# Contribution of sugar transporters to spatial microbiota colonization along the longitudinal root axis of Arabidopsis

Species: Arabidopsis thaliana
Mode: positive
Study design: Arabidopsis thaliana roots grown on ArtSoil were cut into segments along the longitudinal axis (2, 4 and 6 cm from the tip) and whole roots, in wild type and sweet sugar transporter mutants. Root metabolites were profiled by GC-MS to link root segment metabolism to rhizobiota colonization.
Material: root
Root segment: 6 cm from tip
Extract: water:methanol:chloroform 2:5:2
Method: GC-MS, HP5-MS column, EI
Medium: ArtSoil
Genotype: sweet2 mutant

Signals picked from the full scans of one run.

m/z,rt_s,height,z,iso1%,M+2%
163.0,307,2.1e4,1,17,13
176.1,307,2.0e5,1,17,9
146.1,307,1.2e5,-,-,-
86.0,307,2.4e4,-,-,-
191.1,307,2.4e4,-,-,-
171.1,308,1.0e6,1,18,8
151.0,308,6.8e5,1,14,8
147.1,308,4.0e5,1,16,8
258.0,308,1.6e5,1,18,9
204.1,308,1.4e5,1,19,9
131.0,308,1.1e5,1,17,27
110.0,308,9.9e4,1,11,2
78.0,308,8.1e4,-,-,-
66.0,308,7.6e4,-,-,-
186.1,308,6.3e4,1,21,11
135.0,308,5.1e4,-,-,-
192.0,308,4.8e4,1,18,9
162.0,308,4.1e4,-,-,-
166.0,308,4.0e4,1,13,5
155.0,308,3.8e4,1,17,-
94.5,308,3.7e4,-,-,-
137.0,308,3.7e4,-,-,-
138.0,308,3.5e4,-,-,-
64.0,308,3.0e4,1,11,-
208.1,308,2.7e4,1,20,9
88.0,308,2.3e4,-,-,-
94.6,309,3.3e4,-,-,-
184.0,319,5.4e5,1,11,4
77.0,319,4.2e5,-,-,-
134.0,319,4.1e5,1,10,4
214.0,319,2.8e5,1,13,4
229.1,319,1.1e5,1,15,5
103.1,319,8.8e4,1,15,7
143.0,319,7.1e4,1,10,5
140.0,319,5.1e4,1,6,-
120.0,319,3.7e4,1,13,5
118.0,319,2.5e4,-,-,-
91.0,319,2.0e4,-,-,-
73.1,321,3.6e5,1,10,-
200.0,321,3.0e5,1,12,4
108.0,321,3.9e4,1,13,-
89.0,321,3.5e4,-,-,-
199.0,321,3.1e4,-,-,-
88.1,321,2.8e4,-,-,-
80.0,321,2.2e4,-,-,-
147.0,323,3.4e5,1,16,8
103.0,323,3.3e4,-,-,-
66.1,323,2.0e4,-,-,-
191.1,323,4.6e4,1,20,12
281.0,324,1.1e5,1,29,19
205.0,324,2.1e4,1,22,-
221.1,324,2.2e5,1,22,13
263.1,324,5.8e4,1,24,30
113.0,334,3.7e4,1,12,8
281.0,338,7.9e4,1,28,19
102.0,351,2.9e4,-,-,-
175.1,351,2.0e4,1,14,7
131.1,352,5.2e4,1,15,-
152.0,356,3.2e5,1,13,4
166.0,356,4.8e4,-,-,-
167.1,356,4.0e4,1,17,5
207.0,358,6.6e5,1,21,12
73.1,358,2.5e5,1,10,-
295.1,358,2.0e5,1,32,19
191.0,358,3.5e4,1,22,-
279.1,358,2.5e4,1,29,19
207.0,370,5.3e5,1,21,12
191.0,370,2.7e4,1,21,-
73.1,370,2.3e5,1,10,-
295.1,370,1.5e5,1,29,19
199.0,370,6.0e4,1,13,5
147.1,373,3.1e5,1,16,9
191.1,373,5.9e4,1,23,9
190.1,373,5.3e4,-,-,-
219.1,373,2.3e4,1,20,10
66.1,373,1.9e4,-,-,-
117.1,373,2.0e5,1,13,5
173.1,378,2.7e4,1,16,6
72.1,390,4.2e4,-,-,-
201.1,397,4.9e4,1,15,5
105.0,399,4.2e4,1,11,-
136.0,399,2.1e4,1,9,3
244.0,400,2.5e4,1,17,8
116.1,401,1.3e5,1,13,-
225.1,411,3.5e4,1,25,13
240.0,411,3.5e4,1,19,9
155.0,411,3.1e4,1,15,9
332.1,412,2.3e4,1,29,13
102.1,412,4.2e4,-,-,-
169.1,412,4.0e4,1,13,-
154.1,412,3.9e4,-,-,-
97.1,412,3.6e4,1,12,5
83.1,412,3.4e4,1,10,5
281.0,415,3.5e4,1,32,18
169.1,416,3.8e4,1,11,-
154.1,416,3.5e4,1,12,-
83.1,416,3.5e4,-,-,-
97.1,416,3.1e4,1,13,-
84.1,419,7.0e4,1,7,-
265.1,419,5.6e4,1,16,6
